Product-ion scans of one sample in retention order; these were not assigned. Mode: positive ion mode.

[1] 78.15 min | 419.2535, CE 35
Top: 401.3016; 402.2980
High: 383.2889; 384.3626
Mid: 144.0488; 239.1357; 259.2037; 373.3792
Low: 171.1602; 210.0944; 222.0861; 223.0943; 225.1913; 241.1256; 258.1996; 267.1155; 324.2772; 356.3614; 359.3259; 374.3820; 387.3289; 391.3740

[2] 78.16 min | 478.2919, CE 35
Top: 337.3439
Low: 460.3195

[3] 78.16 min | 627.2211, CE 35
Top: 351.1263
High: 488.9973
Mid: 365.2664; 471.2916; 609.3485
Low: 299.2107; 485.1960; 506.9413; 591.3710

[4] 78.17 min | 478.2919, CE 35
Top: 337.3469
High: 338.3095
Low: 460.3094

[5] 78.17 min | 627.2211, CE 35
Top: 351.1590
High: 489.1876
Mid: 365.2064; 471.2809; 488.5400; 609.1616
Low: 299.1638; 463.3801; 485.1688; 503.2614; 507.2602; 591.2857

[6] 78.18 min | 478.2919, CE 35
Top: 337.3093
Low: 460.3987

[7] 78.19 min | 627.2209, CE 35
Top: 351.1343
High: 489.0316
Mid: 365.1130; 609.2081
Low: 299.1370; 471.2631; 485.3179; 507.2073; 591.3832

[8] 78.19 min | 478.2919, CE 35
Top: 337.3639
Mid: 338.3545
Low: 460.2469

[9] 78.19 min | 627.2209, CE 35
Top: 351.1351
High: 489.1642
Mid: 365.1649; 488.4534; 609.1571
Low: 299.2229; 471.1964; 485.2094; 507.2299; 591.3063

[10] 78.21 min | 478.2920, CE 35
Top: 337.3594
Low: 460.2605

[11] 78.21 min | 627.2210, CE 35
Top: 351.1230
High: 489.0858
Mid: 365.2019; 488.4552; 609.1534
Low: 299.2068; 463.3729; 471.2625; 485.2637; 503.1547; 507.1099; 591.3338

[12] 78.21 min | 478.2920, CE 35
Top: 337.3058
High: 338.3200
Low: 460.2512

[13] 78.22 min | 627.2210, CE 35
Top: 351.1420
High: 489.1393
Mid: 299.1817; 365.2032; 488.5035; 609.1684
Low: 471.2195; 485.2517; 503.0790; 506.9948; 591.3408

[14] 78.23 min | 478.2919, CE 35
Top: 337.3064
Low: 460.2458

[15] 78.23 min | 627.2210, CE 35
Top: 351.1188
High: 489.1642
Mid: 299.2616; 365.0983; 609.3495
Low: 241.1697; 445.3476; 463.2329; 471.2352; 485.2159; 488.4936; 503.2012; 507.0338; 591.3572

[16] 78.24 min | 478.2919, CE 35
Top: 337.3667
High: 338.3342
Low: 460.3033

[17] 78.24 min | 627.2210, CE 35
Top: 351.1633
High: 488.9887
Mid: 365.2576; 609.1791
Low: 299.2064; 471.2105; 485.2409; 503.1285; 507.1246; 591.3345

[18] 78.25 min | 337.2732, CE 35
Top: 107.0747; 109.0688; 121.0331; 123.1214; 133.0024; 135.0828; 147.0405; 149.1463; 161.1629; 163.1388; 175.0877; 245.2873
High: 105.0238; 119.0159; 137.0762; 151.1177; 165.0381; 189.1509; 319.3892
Mid: 111.1255; 139.1305; 167.1236; 177.0208; 179.1575; 191.0693; 193.0872; 203.1226; 221.1427

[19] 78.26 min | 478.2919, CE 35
Top: 337.3143
Low: 460.3098

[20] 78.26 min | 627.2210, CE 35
Top: 351.1279
High: 489.0110
Mid: 299.2222; 365.1418; 471.2536; 609.3697
Low: 463.3671; 485.3453; 503.2994; 507.1183; 591.3116

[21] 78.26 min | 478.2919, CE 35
Top: 337.3308
High: 338.3484
Mid: 460.3298

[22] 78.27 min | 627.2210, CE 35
Top: 351.1487
High: 488.9871
Mid: 365.1522; 471.1859; 609.2847
Low: 299.1832; 445.3317; 485.2435; 503.2793; 591.2535

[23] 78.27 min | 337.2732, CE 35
Top: 106.9496; 109.0543; 119.0647; 121.1081; 123.0630; 133.0800; 135.0844; 147.0194; 149.0429; 161.1393; 163.0705; 175.1660; 189.2057; 245.1727
High: 105.0389; 137.1362; 151.1280; 165.1852; 177.2044; 203.1828; 319.3638
Mid: 97.1082; 125.1286; 131.1250; 139.1365; 153.1419; 167.0400; 179.1554

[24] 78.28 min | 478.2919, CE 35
Top: 337.3242
Low: 460.3460

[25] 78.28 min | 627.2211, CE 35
Top: 351.1576
High: 489.1260
Mid: 365.2521; 488.5206; 609.2911
Low: 241.1989; 299.1409; 417.2913; 471.3042; 485.2459; 507.1757; 591.3187

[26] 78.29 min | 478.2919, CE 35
Top: 337.3419
High: 338.3422
Low: 460.2672; 461.3341

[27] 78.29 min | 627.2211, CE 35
Top: 351.1715
High: 489.0182
Mid: 365.1979; 609.2392
Low: 299.1147; 471.2493; 485.2595; 503.2698; 507.1005; 591.2613

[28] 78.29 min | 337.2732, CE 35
Top: 121.0269; 149.0793; 161.1448; 175.1786; 245.2881; 263.2106
High: 105.1051; 107.0537; 109.0201; 119.0328; 123.0977; 132.9577; 135.0520; 137.1181; 147.1087; 151.1098; 163.0916; 165.1316; 189.1340
Mid: 97.0007; 111.0333; 171.1263; 177.1081; 179.1508; 193.2213; 203.1687; 221.1324; 319.3260

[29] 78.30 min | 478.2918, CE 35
Top: 337.3099
Low: 460.3624

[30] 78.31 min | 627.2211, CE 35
Top: 351.1163
High: 489.1583
Mid: 299.2013; 365.1694; 609.1125
Low: 241.2277; 417.3690; 463.3837; 471.2360; 485.2338; 488.2729; 507.1785; 591.3430

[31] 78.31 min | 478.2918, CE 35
Top: 337.3552
High: 338.3525
Low: 460.2661

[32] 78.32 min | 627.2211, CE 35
Top: 351.1389
High: 489.1833
Mid: 365.1855; 488.4581; 609.1599
Low: 241.1219; 299.2630; 463.2907; 471.2671; 485.2877; 503.1735; 507.0472; 591.2765

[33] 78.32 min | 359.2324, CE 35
Top: 342.2857
Mid: 276.3254; 314.3665; 324.2833; 331.3054; 341.2898
Low: 150.1062; 259.2724; 282.2555; 296.2500; 299.2657; 300.3725; 313.3074; 317.3551

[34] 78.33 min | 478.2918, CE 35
Top: 337.3013
Low: 460.3001

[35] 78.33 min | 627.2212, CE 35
Top: 351.1544
High: 489.1013
Mid: 299.1548; 365.1141; 488.4426; 609.1806
Low: 417.3376; 445.3407; 471.3220; 485.1308; 506.9987; 591.2584

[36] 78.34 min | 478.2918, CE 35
Top: 337.3220
High: 338.3469
Low: 460.2669

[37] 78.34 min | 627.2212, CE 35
Top: 351.1343
High: 488.9984
Mid: 299.0658; 365.1532; 609.2094
Low: 417.3293; 471.3195; 485.2955; 503.2455; 507.2042; 591.2536

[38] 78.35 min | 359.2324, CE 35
Top: 342.2564
Mid: 276.2703; 314.3133; 324.3464; 331.3574; 341.2613
Low: 282.2353; 296.2339; 299.2938; 300.2622; 313.3875

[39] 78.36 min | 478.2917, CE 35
Top: 337.3315
Low: 460.2571

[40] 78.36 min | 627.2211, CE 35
Top: 351.1345
High: 489.0445
Mid: 299.1683; 365.1796; 609.0940
Low: 241.0858; 463.3621; 471.2852; 485.1942; 488.1736; 503.1309; 506.2237; 507.1558; 591.2796

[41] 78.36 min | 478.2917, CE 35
Top: 337.3062
High: 338.3478
Low: 460.3259

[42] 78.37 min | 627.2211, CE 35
Top: 351.1667
High: 489.1163
Mid: 365.1222; 471.2302; 485.2784; 488.4901; 609.2693
Low: 299.2106; 445.3002; 503.1465; 506.4739; 507.1845; 591.2297

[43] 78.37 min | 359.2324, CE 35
Top: 342.2666
Mid: 276.2999; 314.3097; 324.2743; 331.3703; 341.2733
Low: 259.3015; 282.3331; 296.2508; 299.2747; 313.3851; 317.2954

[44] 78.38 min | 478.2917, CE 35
Top: 337.3189
Low: 460.2741

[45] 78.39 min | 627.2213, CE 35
Top: 351.1663
High: 489.1653
Mid: 365.1599; 609.2343
Low: 241.2194; 299.2296; 417.2284; 445.3195; 463.2456; 471.2667; 485.2787; 488.4050; 503.1347; 506.2701; 507.1594; 591.2605; 608.5348

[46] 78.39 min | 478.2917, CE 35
Top: 337.3572
High: 338.3647
Low: 460.2486

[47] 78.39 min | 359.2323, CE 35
Top: 342.2825
Mid: 276.1882; 314.3353; 324.3278; 331.4022; 341.2444
Low: 259.2198; 282.2913; 296.2882; 300.2988; 317.3744

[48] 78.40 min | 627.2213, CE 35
Top: 351.1656
High: 489.0952
Mid: 365.2693; 471.2061; 488.4537; 609.2031
Low: 241.1929; 299.1766; 417.2968; 445.3665; 463.3328; 485.2514; 503.1806; 507.0567; 591.4631

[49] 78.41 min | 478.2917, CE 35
Top: 337.3061
Low: 460.3950

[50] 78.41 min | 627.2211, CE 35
Top: 351.1500
High: 489.1782
Mid: 299.2568; 365.1871; 488.4804; 609.3603
Low: 241.1867; 386.1018; 445.4041; 471.3594; 506.1383; 507.1483; 591.3867; 608.4669

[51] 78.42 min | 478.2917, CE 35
Top: 337.3254
High: 338.3525
Low: 460.2924

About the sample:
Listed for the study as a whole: Petroselinum crispum, blank sample
MS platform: LTQ-FT (Thermo Fisher Scientific)
Sample: treatment: cultivation shelf grown, 34S labeled; cultivar: Paramount; organism: Petroselinum crispum; tissue: root
Project: LC-MS analysis of parsley
